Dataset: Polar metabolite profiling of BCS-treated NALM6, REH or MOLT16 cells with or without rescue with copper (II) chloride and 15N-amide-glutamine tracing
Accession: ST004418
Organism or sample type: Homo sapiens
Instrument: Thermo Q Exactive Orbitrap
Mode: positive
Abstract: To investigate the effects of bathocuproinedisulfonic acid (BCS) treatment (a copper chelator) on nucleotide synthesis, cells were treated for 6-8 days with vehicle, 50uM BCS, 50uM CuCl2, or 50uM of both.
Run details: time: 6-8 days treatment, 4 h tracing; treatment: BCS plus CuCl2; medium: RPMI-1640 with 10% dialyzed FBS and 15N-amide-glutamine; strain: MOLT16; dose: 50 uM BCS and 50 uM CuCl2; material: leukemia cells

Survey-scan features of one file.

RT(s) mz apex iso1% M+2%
373 304.113 7.5e4 - -
375 104.053 8.0e5 - -
375 556.031 5.5e5 24 -
375 131.034 2.3e5 - -
375 210.061 2.0e5 - -
375 155.075 1.9e5 - -
375 385.069 1.4e5 - -
375 169.015 1.4e5 - -
375 120.070 1.3e5 - -
375 691.991 1.3e5 - -
375 194.085 1.1e5 - -
375 137.035 1.1e5 - -
375 457.303 1.0e5 - -
375 390.119 8.9e4 - -
375 307.113 7.2e4 - -
375 318.081 7.1e4 - -
376 217.082 6.5e5 - -
376 72.044 5.3e5 - -
376 140.045 4.0e5 - -
376 137.045 3.5e5 - -
376 157.072 2.0e5 - -
376 275.123 1.9e5 - -
376 176.092 1.6e5 - -
376 498.027 1.3e5 - -
376 132.081 1.1e5 - -
376 466.907 8.8e4 - -
376 202.181 7.7e4 - -
376 226.071 6.9e4 - -
378 335.014 3.5e5 - -
378 130.159 2.2e5 - -
378 486.027 1.6e5 - -
378 393.289 9.8e4 - -
378 121.063 9.3e4 - -
378 602.001 7.0e4 - -
378 191.075 6.8e4 - -
378 733.554 6.3e4 - -
379 548.011 3.6e5 28 -
379 198.186 2.0e5 - -
379 156.079 1.5e5 - -
379 134.118 1.4e5 - -
379 167.034 1.2e5 - -
381 283.091 4.4e5 - -
381 320.077 3.2e5 - -
381 156.067 2.5e5 - -
381 193.054 1.6e5 - -
381 120.062 1.4e5 - -
381 139.050 1.3e5 - -
381 285.033 8.1e4 - -
382 143.082 8.1e5 - -
382 338.088 1.4e5 - -
382 218.175 1.1e5 - -
382 172.142 1.1e5 - -
382 254.011 9.4e4 - -
382 142.123 9.0e4 - -
382 240.050 8.9e4 - -
382 336.325 8.0e4 - -
383 138.076 5.2e5 - -
383 74.060 2.7e5 - -
383 120.070 1.5e5 - -
383 297.134 1.1e5 - -
383 281.139 1.0e5 - -
383 302.067 8.7e4 - -
383 167.045 7.9e4 - -
383 384.294 7.4e4 - -
383 797.620 7.4e4 - -
385 120.061 1.5e5 - -
385 518.034 1.2e5 - -
385 103.052 9.9e4 - -
386 151.058 8.9e4 - -
386 300.201 7.5e4 - -
386 197.093 7.4e4 - -
386 272.087 6.9e4 - -
388 262.091 9.3e5 - -
388 320.068 1.3e5 - -
388 576.003 1.1e5 - -
388 270.315 1.1e5 - -
388 501.002 9.7e4 - -
388 170.045 7.0e4 - -
388 193.159 6.0e4 - -
389 317.097 4.4e5 - -
389 196.061 3.7e5 - -
389 288.071 8.7e4 - -
389 214.082 8.5e4 - -
389 246.108 8.4e4 - -
389 202.181 8.1e4 - -
389 461.207 6.1e4 - -
391 189.087 4.3e5 - -
391 233.085 2.6e5 - -
391 170.118 1.1e5 - -
391 304.050 9.7e4 - -
391 347.107 9.1e4 - -
391 733.000 8.3e4 - -
391 230.102 7.6e4 - -
391 82.053 6.8e4 - -
391 289.091 6.5e4 - -
391 396.198 6.3e4 - -
392 119.082 7.0e5 - -
392 123.055 3.7e5 - -
392 102.059 2.0e5 - -
392 182.068 9.0e4 - -
392 620.060 8.6e4 - -
392 142.098 8.1e4 - -
394 212.056 5.2e5 - -
394 178.050 1.4e5 - -
394 205.082 1.3e5 - -
394 337.103 1.2e5 - -
394 123.041 1.0e5 - -
394 128.107 9.9e4 - -
394 280.100 8.6e4 - -
394 492.986 7.5e4 - -
395 197.045 1.1e5 - -
395 319.093 1.0e5 - -
395 157.050 8.9e4 - -
395 418.932 7.0e4 - -
397 175.090 8.6e4 - -
397 226.090 8.1e4 - -
398 166.071 2.1e5 - -
398 459.975 2.1e5 34 -
398 194.045 1.1e5 - -
398 290.268 7.9e4 - -
398 240.050 7.2e4 - -
399 233.077 5.9e5 - -
399 177.087 4.0e5 - -
399 187.072 2.4e5 - -
399 410.072 2.0e5 - -
399 263.094 1.3e5 - -
399 332.097 8.7e4 - -
399 169.061 7.9e4 - -
399 335.106 7.2e4 - -
399 205.086 6.0e4 - -
401 230.066 3.7e5 - -
401 258.060 1.5e5 - -
401 209.154 9.8e4 - -
401 318.081 7.7e4 - -
401 227.103 6.6e4 - -
401 384.294 6.6e4 - -
402 152.057 5.4e5 - -
402 493.120 2.3e5 - -
402 128.144 1.4e5 - -
402 108.044 7.9e4 - -
402 303.081 7.8e4 - -
404 146.045 8.1e5 - -
404 380.090 3.3e5 23 -
404 218.066 2.3e5 - -
404 128.034 1.9e5 - -
405 197.056 5.4e5 - -
405 818.928 1.6e5 - -
405 180.051 1.0e5 - -
405 172.116 9.6e4 - -
405 832.903 8.3e4 - -
405 90.659 8.0e4 - -
405 831.907 7.7e4 - -
407 201.051 1.7e5 - -
408 232.094 6.5e5 - -
408 341.046 1.8e5 - -
408 561.073 1.7e5 - -
408 345.085 1.5e5 - -
408 494.124 6.3e4 - -
410 178.123 2.8e5 - -
410 203.139 2.0e5 - -
410 461.358 1.8e5 - -
410 102.128 1.8e5 - -
410 496.939 1.4e5 - -
410 591.085 1.1e5 - -
410 522.082 8.1e4 - -
410 476.016 6.5e4 - -
411 460.042 4.4e5 24 -
411 260.076 3.0e5 - -
411 630.046 2.3e5 29 -
411 134.081 1.7e5 - -
411 164.067 8.2e4 - -
411 127.039 8.1e4 - -
411 518.257 8.0e4 - -
411 145.061 6.4e4 - -
411 274.075 6.3e4 - -
411 130.087 6.3e4 - -
413 202.119 3.1e5 - -
413 129.102 2.4e5 - -
413 410.100 1.4e5 - -
413 170.045 9.6e4 - -
414 252.047 1.6e5 - -
414 150.077 1.2e5 - -
414 304.102 7.5e4 - -
414 260.019 7.4e4 - -
414 246.097 6.4e4 - -
414 395.994 6.2e4 - -
416 278.086 4.4e5 15 -
416 852.883 3.1e5 - -
416 132.066 2.3e5 - -
416 232.043 1.7e5 - -
416 437.079 1.5e5 - -
416 854.881 9.2e4 - -
416 207.061 8.1e4 - -
416 290.268 7.0e4 - -
416 336.092 6.2e4 - -
416 102.059 6.0e4 - -
417 557.117 1.1e5 - -
417 384.085 8.5e4 - -
417 467.090 8.0e4 - -
417 513.086 6.8e4 - -
